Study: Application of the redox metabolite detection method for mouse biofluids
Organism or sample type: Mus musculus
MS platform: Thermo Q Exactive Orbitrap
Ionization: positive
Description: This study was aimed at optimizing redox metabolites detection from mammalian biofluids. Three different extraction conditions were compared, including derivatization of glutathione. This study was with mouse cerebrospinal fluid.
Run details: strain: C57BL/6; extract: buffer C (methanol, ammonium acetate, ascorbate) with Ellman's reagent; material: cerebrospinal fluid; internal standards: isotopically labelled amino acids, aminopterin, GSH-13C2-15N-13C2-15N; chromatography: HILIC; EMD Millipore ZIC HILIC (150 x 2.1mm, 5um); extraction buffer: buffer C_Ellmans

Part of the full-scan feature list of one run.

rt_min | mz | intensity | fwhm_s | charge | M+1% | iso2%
2.22 | 128.953 | 2.2e5 | 16 | - | - | -
2.22 | 380.036 | 2.1e5 | 7 | - | - | -
2.22 | 216.195 | 2.0e5 | 9 | - | - | -
2.22 | 576.409 | 2.0e5 | 18 | - | - | -
2.22 | 476.305 | 1.8e5 | 7 | - | - | -
2.22 | 151.031 | 1.8e5 | 16 | - | - | -
2.22 | 240.197 | 1.8e5 | 10 | - | - | -
2.22 | 165.028 | 1.7e5 | 10 | - | - | -
2.22 | 488.357 | 1.6e5 | 21 | - | - | -
2.25 | 226.180 | 8.6e5 | 9 | 1 | 15 | -
2.27 | 135.101 | 1.2e6 | 31 | - | - | -
2.27 | 432.279 | 1.7e5 | 10 | - | - | -
2.27 | 289.248 | 1.5e5 | 9 | - | - | -
2.30 | 224.083 | 3.5e7 | 12 | 1 | 13 | 32
2.30 | 254.093 | 4.3e6 | 18 | 1 | 17 | 34
2.30 | 209.054 | 2.4e6 | 16 | - | - | -
2.30 | 172.133 | 1.7e5 | 21 | - | - | -
2.32 | 388.253 | 3.3e5 | 9 | - | - | -
2.32 | 516.008 | 2.2e5 | 7 | - | - | -
2.32 | 206.073 | 1.7e5 | 13 | - | - | -
2.35 | 212.164 | 3.2e5 | 9 | - | - | -
2.37 | 135.101 | 3.2e6 | 7 | 1 | 8 | -
2.37 | 344.227 | 4.3e5 | 9 | 1 | 22 | -
2.37 | 268.959 | 4.0e5 | 9 | - | - | -
2.37 | 89.060 | 2.8e5 | 9 | - | - | -
2.37 | 152.128 | 2.6e5 | 9 | - | - | -
2.37 | 73.065 | 1.9e5 | 10 | - | - | -
2.37 | 117.091 | 1.9e5 | 12 | - | - | -
2.40 | 325.970 | 1.6e5 | 6 | - | - | -
2.42 | 535.022 | 1.1e6 | 7 | 1 | 22 | 8
2.42 | 300.201 | 4.3e5 | 7 | - | - | -
2.42 | 283.174 | 2.9e5 | 7 | - | - | -
2.42 | 299.032 | 2.7e5 | 7 | - | - | -
2.42 | 222.031 | 2.3e5 | 7 | - | - | -
2.42 | 415.967 | 1.5e5 | 10 | - | - | -
2.45 | 192.159 | 5.4e6 | 7 | 1 | 9 | -
2.45 | 325.102 | 4.6e5 | 7 | 1 | 13 | -
2.45 | 198.149 | 4.6e5 | 6 | - | - | -
2.45 | 279.089 | 3.3e5 | 7 | 1 | 19 | -
2.45 | 284.206 | 3.1e5 | 6 | - | - | -
2.45 | 216.159 | 1.9e5 | 6 | - | - | -
2.45 | 400.243 | 1.8e5 | 7 | - | - | -
2.45 | 174.149 | 1.6e5 | 9 | - | - | -
2.45 | 235.099 | 1.5e5 | 10 | - | - | -
2.47 | 239.066 | 1.8e7 | 6 | 1 | 10 | 1
2.47 | 74.096 | 7.5e6 | 7 | - | - | -
2.47 | 149.071 | 7.0e5 | 6 | 1 | 9 | -
2.47 | 195.076 | 5.7e5 | 6 | - | - | -
2.47 | 283.029 | 4.4e5 | 10 | - | - | -
2.47 | 256.175 | 3.1e5 | 6 | - | - | -
2.47 | 211.045 | 1.8e5 | 12 | - | - | -
2.47 | 133.076 | 1.8e5 | 7 | - | - | -
2.47 | 240.063 | 1.5e5 | 4 | - | - | -
2.47 | 309.253 | 1.4e5 | 16 | - | - | -
2.57 | 240.078 | 1.9e6 | 15 | 1 | 13 | 30
2.57 | 221.099 | 1.8e5 | 18 | - | - | -
2.60 | 221.110 | 2.5e7 | 18 | 1 | 12 | 4
2.60 | 195.122 | 3.4e6 | 14 | 1 | 9 | 1
2.60 | 237.105 | 3.5e5 | 17 | - | - | -
2.60 | 240.180 | 3.1e5 | 15 | - | - | -
2.60 | 383.995 | 2.3e5 | 14 | 1 | 14 | -
2.60 | 212.149 | 2.1e5 | 12 | - | - | -
2.60 | 222.109 | 1.5e5 | 17 | - | - | -
2.62 | 114.091 | 9.2e5 | 147 | - | - | -
2.62 | 427.959 | 2.2e5 | 17 | 1 | 14 | -
2.70 | 74.096 | 8.7e6 | 8 | - | - | -
2.70 | 167.081 | 1.1e6 | 14 | 1 | 9 | -
2.70 | 181.026 | 2.4e5 | 12 | - | - | -
2.75 | 281.222 | 1.8e5 | 20 | - | - | -
2.77 | 151.096 | 1.6e6 | 6 | - | - | -
2.82 | 386.977 | 1.6e5 | 17 | - | - | -
2.85 | 125.071 | 1.8e5 | 27 | - | - | -
2.85 | 514.931 | 1.4e5 | 24 | 1 | 20 | -
2.87 | 151.096 | 3.7e6 | 11 | 1 | 7 | -
2.87 | 168.123 | 9.3e5 | 12 | 1 | 7 | -
2.87 | 268.960 | 6.7e5 | 29 | 1 | 8 | 5
2.87 | 196.154 | 1.5e5 | 12 | - | - | -
2.90 | 74.096 | 6.4e6 | 24 | - | - | -
2.90 | 170.045 | 6.5e5 | 17 | 1 | 7 | -
2.90 | 188.055 | 3.9e5 | 17 | 1 | 9 | -
2.90 | 251.123 | 2.3e5 | 14 | - | - | -
2.92 | 267.206 | 1.6e5 | 20 | - | - | -
3.02 | 146.980 | 3.4e5 | 18 | - | - | -
3.02 | 169.097 | 1.4e5 | 18 | - | - | -
3.05 | 144.982 | 7.3e5 | 21 | - | - | -
3.07 | 417.020 | 2.1e5 | 21 | 1 | 23 | -
3.10 | 208.154 | 1.8e5 | 15 | - | - | -
3.12 | 253.190 | 9.8e5 | 16 | 1 | 18 | -
3.12 | 155.081 | 7.1e5 | 16 | 1 | 7 | -
3.12 | 102.055 | 6.4e5 | 12 | - | - | -
3.12 | 504.887 | 1.5e5 | 16 | - | - | -
3.20 | 505.981 | 7.6e5 | 16 | 1 | 21 | 16
3.20 | 156.065 | 4.6e5 | 49 | - | - | -
3.22 | 123.055 | 6.6e6 | 13 | 1 | 6 | -
3.22 | 477.949 | 3.2e6 | 33 | - | - | -
3.22 | 479.944 | 5.7e5 | 31 | - | - | -
3.22 | 482.905 | 5.3e5 | 28 | 1 | 18 | 21
3.25 | 154.050 | 2.1e5 | 13 | - | - | -
3.27 | 153.066 | 9.8e5 | 15 | 1 | 7 | -
3.30 | 478.952 | 5.7e5 | 31 | - | - | -
3.30 | 910.848 | 2.2e5 | 18 | 1 | 54 | 47
3.32 | 900.857 | 2.0e5 | 16 | 1 | 37 | 28
3.40 | 532.014 | 1.7e5 | 21 | - | - | -
3.42 | 474.008 | 9.3e6 | 21 | 1 | 19 | 12
3.42 | 74.096 | 5.4e6 | 48 | - | - | -
3.44 | 878.876 | 1.9e6 | 13 | 1 | 31 | 32
3.44 | 466.906 | 1.4e6 | 21 | 1 | 17 | 18
3.44 | 873.920 | 7.4e5 | 18 | 1 | 38 | 30
3.44 | 523.955 | 1.5e5 | 21 | 1 | 33 | -
3.47 | 450.932 | 7.3e6 | 21 | 1 | 17 | 12
3.54 | 846.903 | 4.9e5 | 15 | 1 | 36 | 26
3.54 | 453.931 | 1.4e5 | 21 | - | - | -
3.57 | 445.977 | 7.8e7 | 29 | 1 | 17 | 12
3.57 | 239.175 | 2.9e6 | 19 | 1 | 13 | -
3.57 | 410.940 | 8.0e5 | 31 | 1 | 19 | 14
3.57 | 449.967 | 3.4e5 | 28 | 1 | 21 | -
3.57 | 121.039 | 2.4e5 | 23 | - | - | -
3.57 | 428.951 | 1.9e5 | 23 | - | - | -
3.57 | 139.050 | 1.7e5 | 25 | - | - | -
3.57 | 270.060 | 1.5e5 | 20 | - | - | -
3.62 | 446.009 | 4.6e5 | 31 | 1 | 17 | -
3.64 | 154.061 | 1.5e5 | 18 | - | - | -
3.69 | 185.092 | 5.7e6 | 18 | 1 | 9 | 1
3.69 | 135.101 | 5.6e5 | 22 | - | - | -
3.69 | 167.081 | 4.1e5 | 19 | 1 | 12 | -
3.69 | 149.071 | 1.6e5 | 18 | - | - | -
3.76 | 491.982 | 2.0e5 | 75 | - | - | -
3.79 | 127.086 | 1.2e6 | 18 | 1 | 6 | -
3.81 | 113.071 | 3.7e5 | 16 | - | - | -
3.91 | 150.112 | 2.4e5 | 18 | - | - | -
4.01 | 257.076 | 2.6e6 | 34 | - | - | -
4.01 | 442.036 | 1.7e6 | 47 | 1 | 16 | -
4.10 | 230.065 | 1.6e5 | 19 | - | - | -
4.13 | 172.060 | 1.5e6 | 20 | 1 | 7 | -
4.13 | 258.079 | 2.8e5 | 32 | - | - | -
4.15 | 74.096 | 2.3e6 | 7 | - | - | -
4.30 | 414.034 | 7.8e5 | 39 | - | - | -
4.30 | 135.101 | 5.5e5 | 32 | - | - | -
4.30 | 413.968 | 3.5e5 | 29 | - | - | -
4.30 | 414.050 | 2.2e5 | 34 | - | - | -
4.32 | 414.027 | 6.5e5 | 20 | - | - | -
4.32 | 414.058 | 1.6e5 | 26 | - | - | -
4.42 | 414.005 | 1.5e8 | 35 | 1 | 17 | 8
4.42 | 809.976 | 4.6e6 | 32 | 1 | 35 | 22
4.42 | 378.968 | 1.3e6 | 35 | 1 | 18 | 8
4.42 | 396.979 | 2.6e5 | 35 | - | - | -
4.42 | 414.230 | 1.8e5 | 19 | - | - | -
4.44 | 417.996 | 1.9e5 | 36 | 1 | 28 | -
4.54 | 398.976 | 1.2e6 | 10 | 1 | 15 | 12
4.54 | 143.081 | 2.2e5 | 20 | - | - | -
4.56 | 220.118 | 4.9e6 | 12 | 1 | 9 | 1
4.56 | 355.005 | 3.3e5 | 12 | 1 | 15 | -
4.56 | 174.076 | 1.5e5 | 19 | - | - | -
4.59 | 127.039 | 2.6e5 | 15 | - | - | -
4.59 | 337.030 | 2.4e5 | 28 | 1 | 17 | 14
4.61 | 297.180 | 2.3e5 | 19 | - | - | -
4.64 | 418.961 | 5.8e6 | 68 | 1 | 16 | -
4.64 | 814.932 | 2.0e6 | 109 | 1 | 34 | 22
4.64 | 289.055 | 3.0e5 | 15 | 1 | 14 | -
4.71 | 166.086 | 1.8e6 | 6 | - | - | -
4.71 | 129.105 | 9.9e5 | 6 | - | - | -
4.74 | 114.066 | 3.2e6 | 18 | 1 | 5 | -
4.74 | 74.096 | 3.0e6 | 38 | - | - | -
4.74 | 420.955 | 4.5e5 | 59 | - | - | -
4.74 | 450.933 | 3.7e5 | 52 | 1 | 16 | 12
4.74 | 125.071 | 1.4e5 | 86 | - | - | -
4.83 | 135.101 | 5.4e5 | 60 | - | - | -
4.83 | 817.932 | 1.4e5 | 69 | 1 | 32 | -
4.86 | 434.935 | 5.8e5 | 68 | - | - | -
4.93 | 74.096 | 2.6e6 | 7 | - | - | -
4.96 | 176.113 | 7.9e6 | 19 | - | - | -
4.96 | 166.086 | 5.8e6 | 19 | 1 | 10 | -
4.96 | 129.105 | 3.8e6 | 19 | - | - | -
4.96 | 120.081 | 3.5e6 | 19 | 1 | 9 | -
4.96 | 415.098 | 8.1e5 | 28 | 1 | 18 | 4
4.96 | 175.110 | 6.1e5 | 19 | - | - | -
4.98 | 158.117 | 3.3e5 | 18 | - | - | -
4.98 | 128.101 | 3.1e5 | 19 | - | - | -
4.98 | 308.117 | 1.7e5 | 28 | 2 | 34 | -
4.98 | 431.093 | 1.6e5 | 28 | - | - | -
5.01 | 74.096 | 2.7e6 | 9 | - | - | -
5.03 | 301.048 | 1.8e5 | 40 | - | - | -
5.10 | 74.096 | 3.3e6 | 13 | - | - | -
5.10 | 201.087 | 2.1e5 | 41 | - | - | -
5.18 | 114.091 | 5.1e5 | 25 | - | - | -
5.25 | 137.046 | 5.7e5 | 21 | 1 | 7 | -
5.30 | 74.096 | 2.9e6 | 15 | - | - | -
5.30 | 238.099 | 1.5e6 | 6 | 1 | 15 | 31
5.30 | 221.110 | 4.8e5 | 6 | 1 | 11 | -
5.30 | 333.334 | 2.5e5 | 156 | - | - | -
5.30 | 369.428 | 2.1e5 | 87 | - | - | -
5.33 | 112.050 | 1.8e5 | 18 | - | - | -
5.42 | 74.096 | 2.9e6 | 45 | - | - | -
5.42 | 173.092 | 4.0e5 | 22 | 1 | 11 | -
5.42 | 448.363 | 2.5e5 | 174 | - | - | -
5.42 | 284.196 | 1.7e5 | 121 | - | - | -
5.57 | 144.102 | 4.0e5 | 21 | 1 | 8 | -
5.57 | 545.460 | 1.6e5 | 230 | - | - | -
5.65 | 114.091 | 5.1e5 | 31 | - | - | -
5.65 | 135.102 | 4.5e5 | 12 | - | - | -
5.67 | 132.102 | 6.4e5 | 24 | - | - | -
5.67 | 544.457 | 4.8e5 | 236 | - | - | -
5.67 | 836.914 | 4.6e5 | 73 | - | - | -
5.75 | 148.060 | 5.5e5 | 83 | 1 | 6 | -
5.80 | 76.076 | 3.5e5 | 19 | - | - | -
5.89 | 440.943 | 2.2e5 | 52 | - | - | -
5.92 | 204.123 | 7.9e5 | 19 | 1 | 9 | -
5.97 | 130.159 | 2.1e6 | 24 | - | - | -
6.04 | 139.119 | 3.1e6 | 21 | - | - | -
6.04 | 118.086 | 1.1e6 | 13 | 1 | 6 | -
6.04 | 131.162 | 2.4e5 | 21 | - | - | -
6.04 | 86.096 | 1.7e5 | 21 | - | - | -
6.04 | 106.086 | 1.6e5 | 19 | - | - | -
6.04 | 837.917 | 1.5e5 | 67 | - | - | -
6.07 | 74.096 | 2.6e6 | 6 | - | - | -
6.07 | 192.050 | 1.6e6 | 36 | 1 | 7 | -
6.07 | 92.110 | 4.4e5 | 21 | - | - | -
6.24 | 806.940 | 1.7e5 | 12 | 1 | 33 | 21
6.24 | 241.079 | 1.7e5 | 7 | - | - | -
6.27 | 367.005 | 1.7e6 | 9 | 1 | 16 | 9
6.27 | 388.987 | 1.5e6 | 7 | 1 | 17 | 8
6.27 | 174.076 | 7.3e5 | 24 | 1 | 7 | -
6.27 | 219.097 | 3.5e5 | 7 | - | - | -
6.27 | 404.961 | 2.4e5 | 7 | - | - | -
6.27 | 524.043 | 2.0e5 | 13 | 1 | 21 | -
6.27 | 142.050 | 1.9e5 | 27 | - | - | -
6.27 | 348.994 | 1.7e5 | 9 | - | - | -
6.27 | 776.966 | 1.6e5 | 6 | - | - | -
6.27 | 168.011 | 1.5e5 | 6 | - | - | -
6.29 | 188.070 | 2.9e6 | 18 | 1 | 11 | 1
6.29 | 205.097 | 2.6e6 | 18 | 1 | 12 | -
6.29 | 172.060 | 8.1e5 | 36 | 1 | 9 | -
6.29 | 257.076 | 4.9e5 | 16 | 1 | 10 | -
6.29 | 109.063 | 2.0e5 | 10 | - | - | -
6.29 | 230.066 | 1.7e5 | 7 | - | - | -
6.29 | 275.087 | 1.5e5 | 12 | - | - | -
6.29 | 104.053 | 1.4e5 | 10 | - | - | -
6.32 | 156.072 | 5.9e6 | 12 | - | - | -
6.32 | 150.058 | 3.4e6 | 10 | 1 | 6 | 5
6.32 | 138.048 | 1.9e6 | 12 | - | - | -
6.32 | 133.032 | 7.4e5 | 10 | 1 | 5 | -
6.32 | 155.069 | 2.8e5 | 12 | - | - | -
6.32 | 158.068 | 2.6e5 | 12 | - | - | -
6.32 | 164.092 | 2.5e5 | 9 | - | - | -
6.34 | 211.069 | 3.3e5 | 10 | - | - | -
6.37 | 74.096 | 3.2e6 | 15 | - | - | -
6.37 | 189.087 | 2.0e6 | 9 | 1 | 8 | -
6.37 | 130.050 | 9.5e5 | 12 | 1 | 5 | -
6.37 | 114.091 | 5.4e5 | 42 | - | - | -
6.37 | 135.101 | 5.0e5 | 82 | - | - | -
6.37 | 190.107 | 3.7e5 | 155 | - | - | -
6.37 | 203.102 | 2.5e5 | 19 | - | - | -
6.37 | 194.048 | 2.4e5 | 9 | - | - | -
6.39 | 102.055 | 2.6e5 | 27 | - | - | -
6.44 | 74.096 | 2.3e6 | 9 | - | - | -
6.44 | 170.970 | 5.5e5 | 11 | - | - | -
6.49 | 138.055 | 1.8e5 | 23 | - | - | -
6.49 | 572.488 | 1.6e5 | 234 | - | - | -
6.52 | 139.050 | 5.0e5 | 12 | 1 | 7 | -
6.52 | 244.092 | 3.2e5 | 21 | 1 | 11 | -
6.52 | 112.050 | 2.6e5 | 20 | - | - | -
6.52 | 141.066 | 2.3e5 | 23 | - | - | -
6.52 | 436.341 | 2.0e5 | 173 | - | - | -
6.52 | 204.087 | 1.9e5 | 54 | - | - | -
6.52 | 538.004 | 1.7e5 | 15 | - | - | -
6.62 | 414.005 | 1.2e6 | 6 | - | - | -
6.62 | 418.961 | 5.0e5 | 11 | - | - | -
6.62 | 159.076 | 2.3e5 | 21 | - | - | -
6.64 | 224.113 | 1.9e5 | 26 | - | - | -
6.64 | 174.998 | 1.7e5 | 90 | - | - | -
6.67 | 236.998 | 1.5e5 | 69 | - | - | -
6.69 | 157.061 | 1.5e5 | 27 | - | - | -
6.77 | 229.154 | 3.9e5 | 18 | - | - | -
6.77 | 185.165 | 2.6e5 | 32 | 1 | 12 | -
6.77 | 282.119 | 2.0e5 | 23 | 1 | 14 | -
6.89 | 74.096 | 3.2e6 | 18 | - | - | -
6.89 | 217.082 | 1.1e6 | 15 | 1 | 9 | -
6.89 | 199.071 | 1.8e5 | 18 | - | - | -
6.97 | 74.096 | 2.7e6 | 18 | - | - | -
6.99 | 203.139 | 1.6e5 | 17 | - | - | -
7.04 | 118.086 | 4.4e5 | 20 | 1 | 6 | -
7.04 | 124.087 | 1.7e5 | 44 | - | - | -
7.04 | 456.162 | 1.5e5 | 14 | - | - | -
7.07 | 170.092 | 9.2e5 | 18 | 1 | 8 | -
7.09 | 124.100 | 8.9e5 | 20 | - | - | -
7.12 | 120.065 | 1.3e6 | 26 | 1 | 5 | 2
7.12 | 77.091 | 2.0e5 | 20 | - | - | -
7.19 | 414.005 | 3.4e6 | 6 | 1 | 14 | -
7.19 | 418.961 | 1.2e6 | 6 | - | - | -
7.19 | 238.099 | 8.0e5 | 6 | 1 | 13 | 29
7.19 | 445.978 | 5.7e5 | 8 | - | - | -
7.19 | 221.110 | 2.4e5 | 8 | - | - | -
7.29 | 130.159 | 1.3e6 | 54 | - | - | -
7.29 | 135.102 | 4.8e5 | 15 | - | - | -
7.29 | 171.113 | 4.2e5 | 275 | - | - | -
7.32 | 114.091 | 5.4e5 | 66 | - | - | -
7.39 | 121.081 | 2.4e5 | 18 | - | - | -
7.39 | 75.076 | 2.2e5 | 18 | - | - | -
7.42 | 122.084 | 6.8e6 | 17 | - | - | -
7.42 | 217.082 | 1.4e6 | 18 | 1 | 9 | -
7.42 | 239.063 | 4.0e5 | 18 | 1 | 10 | -
7.42 | 116.071 | 2.6e5 | 20 | - | - | -
7.52 | 74.096 | 4.0e6 | 35 | - | - | -
7.52 | 165.055 | 5.3e5 | 18 | 1 | 10 | -
7.52 | 136.076 | 4.1e5 | 18 | 1 | 11 | -
7.52 | 123.044 | 2.0e5 | 17 | - | - | -
7.52 | 130.067 | 1.7e5 | 12 | - | - | -
7.52 | 241.154 | 1.5e5 | 18 | - | - | -
7.55 | 192.108 | 3.0e6 | 20 | - | - | -
7.55 | 182.081 | 2.1e6 | 18 | 1 | 9 | -
7.55 | 174.085 | 6.6e5 | 17 | - | - | -
7.55 | 145.099 | 5.8e5 | 18 | - | - | -
7.55 | 189.123 | 3.1e5 | 14 | 1 | 12 | -
7.55 | 407.269 | 1.9e5 | 154 | - | - | -
7.55 | 464.373 | 1.8e5 | 138 | - | - | -
7.57 | 191.105 | 1.9e5 | 18 | - | - | -
7.70 | 236.014 | 8.7e5 | 30 | 1 | 7 | -
7.70 | 277.102 | 1.6e5 | 15 | - | - | -
7.72 | 122.081 | 5.5e5 | 18 | - | - | -
7.72 | 189.087 | 2.8e5 | 20 | 1 | 11 | -
7.72 | 146.081 | 1.8e5 | 18 | - | - | -
7.75 | 130.159 | 1.2e6 | 81 | - | - | -
7.75 | 161.092 | 1.7e5 | 17 | - | - | -
7.85 | 414.005 | 5.1e5 | 6 | 1 | 13 | -
7.85 | 418.961 | 4.1e5 | 8 | - | - | -
7.87 | 318.079 | 2.0e5 | 24 | - | - | -
7.90 | 278.086 | 4.5e5 | 24 | 1 | 12 | -
7.95 | 162.112 | 3.4e6 | 17 | 1 | 7 | -
7.95 | 249.108 | 1.7e5 | 18 | - | - | -
7.97 | 225.048 | 1.6e5 | 18 | - | - | -
8.00 | 74.096 | 3.4e6 | 17 | - | - | -
8.00 | 203.066 | 1.4e6 | 15 | 1 | 8 | -
8.00 | 185.056 | 4.6e5 | 15 | 1 | 7 | -
8.00 | 167.045 | 1.4e5 | 15 | - | - | -
8.05 | 160.133 | 1.8e5 | 17 | - | - | -
8.07 | 175.108 | 1.5e6 | 13 | 1 | 7 | -
8.07 | 239.139 | 3.2e5 | 197 | - | - | -
8.07 | 225.071 | 2.1e5 | 24 | - | - | -
8.07 | 338.050 | 1.9e5 | 18 | - | - | -
8.10 | 74.096 | 5.0e6 | 20 | - | - | -
8.10 | 212.095 | 3.7e6 | 24 | 1 | 7 | 5
8.10 | 174.040 | 1.8e6 | 19 | 1 | 7 | -
8.10 | 237.108 | 1.1e6 | 21 | 1 | 10 | -
8.10 | 276.195 | 5.1e5 | 165 | - | - | -
8.10 | 209.077 | 4.3e5 | 53 | - | - | -
8.10 | 194.117 | 3.8e5 | 171 | - | - | -
8.10 | 255.118 | 2.9e5 | 18 | - | - | -
8.10 | 319.005 | 2.7e5 | 15 | - | - | -
8.10 | 172.067 | 2.1e5 | 12 | - | - | -
8.10 | 166.053 | 2.0e5 | 13 | - | - | -
8.10 | 156.029 | 1.9e5 | 53 | - | - | -
8.10 | 194.084 | 1.9e5 | 26 | - | - | -
8.12 | 565.998 | 9.0e5 | 16 | 1 | 23 | 13
8.12 | 323.012 | 3.6e5 | 16 | - | - | -
8.12 | 146.045 | 2.4e5 | 21 | - | - | -
8.12 | 190.034 | 2.0e5 | 26 | - | - | -
8.12 | 253.103 | 1.9e5 | 23 | - | - | -
8.15 | 202.034 | 6.7e5 | 13 | 1 | 9 | -
8.15 | 210.061 | 3.9e5 | 18 | 1 | 9 | -
8.15 | 713.066 | 2.7e5 | 18 | - | - | -
8.15 | 711.069 | 2.6e5 | 18 | - | - | -
8.15 | 570.954 | 2.5e5 | 16 | - | - | -
8.15 | 715.063 | 2.2e5 | 16 | - | - | -
8.15 | 208.045 | 1.6e5 | 27 | - | - | -
8.15 | 594.030 | 1.5e5 | 13 | 1 | 27 | -
8.22 | 192.050 | 3.0e6 | 32 | - | - | -
8.22 | 365.173 | 2.0e5 | 15 | 1 | 20 | -
8.30 | 193.053 | 2.1e5 | 30 | 1 | 17 | -
8.32 | 277.089 | 2.0e5 | 18 | - | - | -
8.37 | 236.014 | 5.5e5 | 18 | 1 | 8 | -
8.40 | 205.068 | 5.0e5 | 20 | - | - | -
8.62 | 203.066 | 3.0e6 | 17 | 1 | 8 | -
8.62 | 225.048 | 2.2e6 | 15 | 1 | 8 | -
8.62 | 214.032 | 1.6e6 | 35 | 1 | 7 | -
8.62 | 263.073 | 6.6e5 | 23 | - | - | -
8.62 | 114.091 | 6.2e5 | 60 | - | - | -
8.62 | 185.055 | 4.5e5 | 18 | - | - | -
8.62 | 219.097 | 3.4e5 | 18 | - | - | -
8.62 | 292.102 | 2.9e5 | 15 | 1 | 17 | -
8.65 | 332.094 | 8.3e5 | 15 | 1 | 13 | -
8.65 | 310.112 | 7.2e5 | 15 | 1 | 13 | -
8.65 | 135.101 | 6.3e5 | 83 | - | - | -
8.65 | 274.091 | 3.6e5 | 17 | 1 | 12 | -
8.65 | 132.077 | 3.5e5 | 5 | - | - | -
8.65 | 118.079 | 3.2e5 | 6 | - | - | -
8.65 | 233.076 | 2.1e5 | 18 | - | - | -
8.65 | 191.102 | 1.9e5 | 15 | - | - | -
8.70 | 123.040 | 1.5e5 | 42 | - | - | -
8.72 | 74.096 | 4.4e6 | 11 | - | - | -
8.72 | 391.101 | 3.6e5 | 20 | 1 | 15 | -
8.75 | 441.162 | 5.6e7 | 14 | 1 | 21 | 3
8.75 | 156.077 | 8.9e6 | 8 | - | - | -
8.75 | 120.065 | 2.4e6 | 19 | 1 | 6 | 1
8.75 | 125.076 | 9.5e5 | 19 | - | - | -
8.75 | 307.026 | 5.1e5 | 21 | - | - | -
8.75 | 102.055 | 3.8e5 | 22 | - | - | -
8.75 | 294.108 | 3.7e5 | 14 | 1 | 18 | -
8.75 | 175.072 | 2.8e5 | 15 | 1 | 13 | -
8.75 | 463.144 | 2.0e5 | 14 | 1 | 32 | -
8.75 | 312.120 | 1.7e5 | 15 | - | - | -
